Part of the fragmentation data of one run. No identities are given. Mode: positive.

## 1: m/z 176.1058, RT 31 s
128.9509 = 100, 146.9633 = 83, 172.9529 = 65, 87.0455 = 54, 153.9582 = 50,
116.0721 = 48, 131.9743 = 43, 135.9453 = 40, 113.9652 = 21, 150.0569 = 21,
119.0508 = 20, 88.9699 = 19, 125.9629 = 18, 125.0040 = 17, 149.9871 = 16,
155.9768 = 15, 130.0878 = 15, 107.9521 = 14, 154.9436 = 14, 90.9485 = 9,
153.9389 = 8, 158.9630 = 7, 160.0776 = 7, 114.9725 = 7, 88.0226 = 6,
139.0038 = 6, 115.9810 = 5, 159.9705 = 5

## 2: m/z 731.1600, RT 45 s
307.0477 = 100, 349.0645 = 20, 308.0550 = 18, 205.0187 = 18, 234.9932 = 7,
393.0551 = 5, 217.0176 = 5, 247.0308 = 5, 241.0198 = 5, 325.8108 = 4,
532.0358 = 4

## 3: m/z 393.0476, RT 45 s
307.0473 = 100, 234.9896 = 36, 311.1600 = 32, 149.0233 = 26, 205.0158 = 20,
308.0504 = 16, 217.0191 = 15, 150.0267 = 12, 216.9793 = 11, 163.0075 = 10,
247.0267 = 10, 168.9585 = 9, 174.9688 = 7, 241.0158 = 6, 187.0050 = 5,
158.9738 = 5, 341.1767 = 5, 186.9713 = 5, 235.9930 = 5, 289.0418 = 5,
309.0553 = 4, 253.0049 = 4

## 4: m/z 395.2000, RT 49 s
311.1600 = 100, 180.0656 = 39, 252.9671 = 34, 312.1682 = 29, 216.1012 = 24,
87.0566 = 21, 330.9819 = 20, 341.1730 = 14, 215.1412 = 12, 294.9825 = 10,
359.1878 = 9, 132.1032 = 8, 233.1533 = 8, 86.0977 = 7, 184.0623 = 7,
377.1971 = 6, 223.9588 = 6, 320.9984 = 6, 136.0402 = 5, 131.0910 = 5,
123.9843 = 4

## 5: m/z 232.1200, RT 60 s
87.0446 = 100, 172.0967 = 48, 177.0548 = 9, 173.1002 = 5

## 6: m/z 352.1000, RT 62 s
352.1002 = 100, 162.0549 = 24, 127.0404 = 7, 190.0508 = 7, 109.0298 = 7,
85.0299 = 6, 146.0616 = 5, 316.2309 = 4, 110.9850 = 4, 338.7184 = 4,
339.2016 = 4

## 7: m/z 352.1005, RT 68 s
352.0996 = 100, 162.0573 = 23, 127.0405 = 11, 146.0613 = 10, 109.0296 = 5,
190.0510 = 5, 85.0295 = 4, 191.0328 = 4, 97.0294 = 3, 84.0004 = 3,
118.1292 = 2

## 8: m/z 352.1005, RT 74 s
162.0547 = 100, 190.0510 = 40, 127.0406 = 18, 146.0612 = 17, 85.0296 = 13,
191.0332 = 12, 109.0296 = 11, 337.7830 = 11, 119.0056 = 10

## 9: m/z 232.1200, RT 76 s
87.0446 = 100, 172.0967 = 53, 177.0546 = 18, 188.0917 = 6, 171.0675 = 6,
88.0489 = 5, 130.0880 = 5, 173.1023 = 5, 86.0613 = 4

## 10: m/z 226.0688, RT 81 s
158.0811 = 100, 90.9780 = 13, 159.0865 = 10, 181.9530 = 8, 163.9422 = 8,
203.9417 = 7, 86.0610 = 6, 186.9571 = 5

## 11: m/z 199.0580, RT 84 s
128.9509 = 100, 146.9613 = 85, 158.9616 = 47, 153.9561 = 34, 140.0469 = 30,
135.9455 = 28, 194.9439 = 28, 199.0609 = 27, 100.0760 = 25, 155.9748 = 24,
88.9699 = 21, 125.9628 = 18, 177.9590 = 16, 125.0043 = 15, 148.9790 = 15,
130.0880 = 14, 131.9757 = 13, 176.9743 = 13, 158.0043 = 8, 95.0501 = 7,
155.0721 = 7, 114.9727 = 7, 106.9930 = 6, 90.9489 = 5, 149.9862 = 5,
140.0717 = 5, 156.9838 = 5, 113.9650 = 4

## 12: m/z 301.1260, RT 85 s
301.1255 = 100, 131.0824 = 9, 235.1827 = 4, 171.1516 = 4, 173.0939 = 4,
172.9516 = 4

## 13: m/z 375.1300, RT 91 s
375.1257 = 100, 289.0946 = 27, 127.0398 = 6, 87.0457 = 4, 85.0089 = 4,
164.1370 = 4, 83.9025 = 4

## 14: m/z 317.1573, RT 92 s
86.0977 = 100, 87.0453 = 99, 110.8735 = 96, 85.0460 = 85, 86.0560 = 79

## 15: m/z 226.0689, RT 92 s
158.0812 = 100, 90.9771 = 14, 163.9402 = 11, 159.0867 = 7, 86.0613 = 7,
181.9525 = 5

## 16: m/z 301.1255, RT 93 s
301.1255 = 100, 131.0832 = 50, 173.0941 = 15, 86.0974 = 6, 191.1055 = 5,
114.0565 = 5, 89.0606 = 5, 238.0801 = 4, 86.0621 = 4, 206.0232 = 4,
85.0297 = 4

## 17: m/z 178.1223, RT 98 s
178.1251 = 100, 119.0495 = 59, 172.9530 = 23, 155.9768 = 14, 91.0556 = 13,
174.9877 = 12, 150.0571 = 8, 128.9521 = 4, 88.0227 = 4, 141.9605 = 3,
113.9650 = 3, 145.0297 = 2, 165.1014 = 2

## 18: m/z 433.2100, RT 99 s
155.0702 = 100, 433.2065 = 36, 173.0808 = 24, 111.0444 = 19, 217.1108 = 18,
156.0738 = 12, 389.1802 = 10, 83.0505 = 6, 129.0565 = 6, 127.0773 = 4

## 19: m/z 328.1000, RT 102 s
148.0393 = 100, 166.0497 = 26, 120.0446 = 20, 149.0433 = 10, 168.0314 = 7,
85.0296 = 5

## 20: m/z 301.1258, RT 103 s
301.1260 = 100, 209.9870 = 14, 260.9995 = 8, 237.9826 = 7, 87.0454 = 6,
181.9923 = 6, 158.0819 = 5, 191.1430 = 4, 205.2347 = 4, 81.0345 = 4

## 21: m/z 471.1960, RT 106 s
172.0968 = 100, 254.1001 = 52, 87.0455 = 27, 240.0882 = 13, 186.1147 = 10,
255.1066 = 8, 173.1018 = 6

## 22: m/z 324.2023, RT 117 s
109.1015 = 100, 127.1133 = 33, 85.0298 = 26, 83.0865 = 14, 127.0404 = 9,
217.1094 = 8, 145.0506 = 7, 81.0712 = 6, 110.1055 = 6, 226.2762 = 5

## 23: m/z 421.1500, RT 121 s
224.0553 = 100, 196.0605 = 68, 242.0658 = 19, 225.0590 = 14, 181.0369 = 14,
197.0638 = 8, 153.0544 = 6, 137.0472 = 6

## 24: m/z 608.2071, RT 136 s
203.0815 = 100, 157.0760 = 29, 372.1553 = 21, 170.0812 = 20, 204.0878 = 15,
355.1280 = 9, 373.1650 = 6, 130.0668 = 5

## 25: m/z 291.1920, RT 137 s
186.1124 = 100, 87.0455 = 64, 172.0967 = 38, 187.1165 = 14, 101.0613 = 14

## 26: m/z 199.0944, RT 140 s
128.9508 = 100, 146.9613 = 83, 199.0939 = 56, 158.9612 = 37, 135.9454 = 32,
153.9561 = 30, 125.0026 = 27, 88.9698 = 21, 176.9747 = 18, 100.0772 = 17,
125.9628 = 15, 155.9767 = 13, 114.9730 = 13, 106.9934 = 11, 177.9589 = 11,
158.0052 = 11, 131.9757 = 10, 176.0158 = 9, 90.9490 = 8, 111.0451 = 5,
139.0768 = 5, 174.9957 = 5, 148.9782 = 5, 194.9457 = 5, 107.9518 = 4

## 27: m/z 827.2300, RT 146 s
409.0977 = 100, 379.0873 = 41, 185.0421 = 33, 246.0370 = 32, 410.1028 = 32,
169.0470 = 31, 231.0472 = 29, 440.1162 = 29, 157.0472 = 17, 113.0212 = 16,
96.0188 = 15, 141.0522 = 14, 97.0264 = 13, 186.0494 = 13, 125.0227 = 12,
127.0368 = 11, 230.0424 = 11, 95.0109 = 11, 128.0445 = 10, 380.0906 = 9,
158.0551 = 8, 266.9827 = 8, 260.0569 = 7, 441.1185 = 7, 156.0397 = 7,
114.0292 = 5, 168.0396 = 5, 218.0414 = 5

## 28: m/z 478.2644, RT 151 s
209.0809 = 100, 149.0619 = 38, 177.0546 = 34, 181.0886 = 24, 153.0931 = 14,
121.0666 = 14, 93.0349 = 6, 155.0720 = 4, 125.0609 = 4, 433.2126 = 4

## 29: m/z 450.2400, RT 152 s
155.0702 = 100, 433.2085 = 67, 203.0527 = 45, 434.2095 = 23, 173.0835 = 17,
111.0459 = 14, 217.1099 = 12, 156.0752 = 6, 271.1346 = 5, 389.1859 = 5,
107.0864 = 5, 87.0451 = 4

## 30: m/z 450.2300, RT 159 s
155.0723 = 100, 433.2071 = 88, 434.2096 = 29, 173.0816 = 29, 217.1108 = 16,
111.0452 = 8, 389.1872 = 8, 156.0751 = 6, 289.1464 = 6, 145.9562 = 4

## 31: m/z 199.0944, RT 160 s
128.9509 = 100, 146.9613 = 80, 153.9580 = 35, 158.9614 = 32, 135.9453 = 30,
199.0972 = 24, 125.0028 = 23, 107.0507 = 22, 176.9743 = 20, 100.0761 = 19,
131.9760 = 18, 114.9720 = 17, 88.9699 = 16, 155.9771 = 14, 107.9520 = 13,
106.9935 = 13, 153.0931 = 13, 125.9629 = 12, 101.0612 = 12, 158.0049 = 10,
177.9585 = 10, 90.9489 = 9, 176.0143 = 7, 194.9460 = 5, 149.9867 = 5,
177.9818 = 4

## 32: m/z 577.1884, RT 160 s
577.1885 = 100, 349.0963 = 21, 205.0495 = 7, 163.0412 = 5, 120.0077 = 4,
484.2601 = 4, 223.1976 = 4, 187.9711 = 4, 213.1536 = 4

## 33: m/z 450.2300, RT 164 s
155.0702 = 100, 433.2072 = 82, 173.0807 = 28, 434.2092 = 22, 217.1103 = 14,
111.0458 = 14, 389.1889 = 12, 156.0751 = 5, 203.0547 = 4

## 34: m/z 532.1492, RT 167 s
163.0389 = 100, 166.0503 = 15, 164.0446 = 11, 532.1554 = 10, 162.0576 = 9,
145.0302 = 8, 208.0631 = 8, 127.0398 = 7, 103.0401 = 5

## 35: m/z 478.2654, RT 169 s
272.0914 = 100, 300.0871 = 38, 433.2113 = 12, 478.2719 = 11, 318.1034 = 7,
155.0721 = 7, 168.0114 = 6, 452.2484 = 6, 154.8326 = 6

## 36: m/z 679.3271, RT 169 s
679.3301 = 100, 177.0556 = 12, 503.9132 = 4, 384.8009 = 4, 141.1608 = 4

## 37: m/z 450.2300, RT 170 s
155.0701 = 100, 433.2067 = 97, 434.2184 = 30, 173.0808 = 26, 203.0529 = 26,
217.1102 = 19, 111.0453 = 13, 389.1834 = 13, 156.0745 = 8, 433.1545 = 6,
435.2210 = 6, 165.1296 = 4

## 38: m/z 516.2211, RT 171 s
516.2184 = 100, 232.0702 = 58, 306.1365 = 17, 207.0681 = 15, 276.1259 = 14,
247.0976 = 13, 175.0410 = 12, 233.0785 = 5, 177.0565 = 5, 248.1004 = 3,
252.7733 = 3, 85.0298 = 3, 364.9805 = 3, 258.9916 = 3, 109.0303 = 3,
194.9311 = 3, 75.0875 = 2

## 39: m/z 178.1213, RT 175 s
178.1225 = 100, 119.0493 = 47, 150.0569 = 14, 91.0556 = 14, 155.9769 = 12,
145.0304 = 12, 88.0229 = 10, 172.9545 = 9, 145.0773 = 9, 146.0332 = 7,
131.9753 = 4, 132.9603 = 4, 174.9873 = 4, 87.0454 = 3, 145.0198 = 3,
121.0660 = 3, 155.9651 = 3, 112.9697 = 2, 98.0930 = 2, 129.1617 = 2,
173.2211 = 2

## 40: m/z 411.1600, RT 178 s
411.1620 = 100, 213.1300 = 5, 231.1400 = 4, 177.0566 = 3, 361.0648 = 3,
389.0605 = 2, 354.2495 = 2

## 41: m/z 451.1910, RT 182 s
451.1939 = 100, 155.0702 = 45, 433.2061 = 31, 434.2184 = 17, 156.0761 = 10,
173.0825 = 5, 187.1501 = 5, 217.1095 = 4, 111.0453 = 4, 85.0296 = 3,
435.2205 = 3, 389.1889 = 3, 375.2164 = 2, 334.8747 = 2, 329.6786 = 2,
258.8381 = 2, 92.9197 = 2, 87.0555 = 2

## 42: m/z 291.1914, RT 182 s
172.0993 = 100, 186.1123 = 88, 87.0446 = 86, 101.0612 = 53, 173.1027 = 15,
187.1181 = 13, 269.0584 = 6, 177.0571 = 5

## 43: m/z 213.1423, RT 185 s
213.1417 = 100, 145.0428 = 30, 129.0479 = 21, 195.1310 = 18, 197.1105 = 9,
179.1002 = 5, 131.0290 = 4, 155.0719 = 4, 88.0771 = 4, 133.1026 = 3,
196.1370 = 3, 84.9610 = 3, 111.0458 = 3, 151.1130 = 2, 107.0866 = 1,
176.9398 = 1, 147.0240 = 1, 85.0296 = 1, 204.9349 = 1, 125.0608 = 1

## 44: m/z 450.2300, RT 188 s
155.0702 = 100, 433.2068 = 97, 434.2108 = 30, 173.0811 = 27, 217.1073 = 23,
389.1881 = 13, 111.0455 = 13, 203.1458 = 12, 156.0757 = 11, 169.1238 = 5

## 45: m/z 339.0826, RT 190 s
339.0837 = 100, 177.0547 = 47, 145.0293 = 13, 87.0453 = 7, 109.0297 = 6,
141.0199 = 5, 262.1199 = 5, 175.0739 = 5

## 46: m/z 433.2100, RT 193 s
155.0702 = 100, 433.2084 = 36, 173.0834 = 21, 217.1070 = 15, 111.0457 = 15,
156.0737 = 10, 389.1802 = 9, 83.0505 = 7

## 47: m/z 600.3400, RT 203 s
281.2264 = 100, 255.2112 = 56, 282.2347 = 30, 299.2419 = 28, 127.0402 = 24,
159.1183 = 9, 157.1030 = 8, 85.0296 = 8, 97.0296 = 7, 161.1345 = 6,
149.1341 = 6, 256.2161 = 5, 109.0296 = 5, 95.0870 = 5, 299.2110 = 5,
145.0507 = 5, 133.1028 = 5, 105.0194 = 5, 492.0385 = 5, 121.1022 = 4,
81.0710 = 4, 213.1655 = 4, 93.0710 = 4, 187.1506 = 4, 190.0519 = 4

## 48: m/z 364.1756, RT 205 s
213.1274 = 100, 231.1380 = 84, 214.1342 = 22, 232.1451 = 22, 185.1346 = 11

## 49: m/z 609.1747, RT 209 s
339.0835 = 100, 293.0791 = 35, 271.0963 = 30, 207.0683 = 22, 340.0933 = 22,
175.0413 = 8, 131.0504 = 5, 520.1871 = 4

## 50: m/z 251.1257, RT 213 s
251.1253 = 100, 173.0121 = 41, 244.9968 = 26, 191.0228 = 25, 177.0070 = 20,
218.0803 = 20, 158.9986 = 19, 98.9769 = 13, 116.9875 = 12, 104.1084 = 12,
219.0217 = 12, 202.9893 = 11, 149.0135 = 11, 131.0029 = 6, 217.1087 = 6,
227.0888 = 6, 103.0767 = 5, 201.0101 = 5, 109.1025 = 5, 89.0612 = 4,
134.9977 = 4, 173.0831 = 4, 133.0871 = 3, 110.1059 = 3, 184.0874 = 3,
184.9771 = 3, 95.0868 = 3, 86.0614 = 3

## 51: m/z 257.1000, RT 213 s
257.1038 = 100, 174.9714 = 76, 132.9586 = 26, 200.9482 = 24, 234.9943 = 14,
242.9619 = 10, 218.9614 = 6, 216.9824 = 6, 81.0712 = 6, 198.9707 = 5,
87.0452 = 5, 144.9591 = 5, 155.9756 = 5, 85.1026 = 5, 173.9738 = 4,
95.0869 = 4, 192.9817 = 4, 242.9397 = 4, 85.0296 = 4, 150.9700 = 4,
229.8253 = 4, 84.9609 = 4, 255.0205 = 3, 158.9766 = 3

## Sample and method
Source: Zea mays
MS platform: Q-Exactive
Method: Q-Exactive LC-MS/MS
Study: 3D-Maize I
Keywords: Maize, Metabolomics, LC-MS/MS
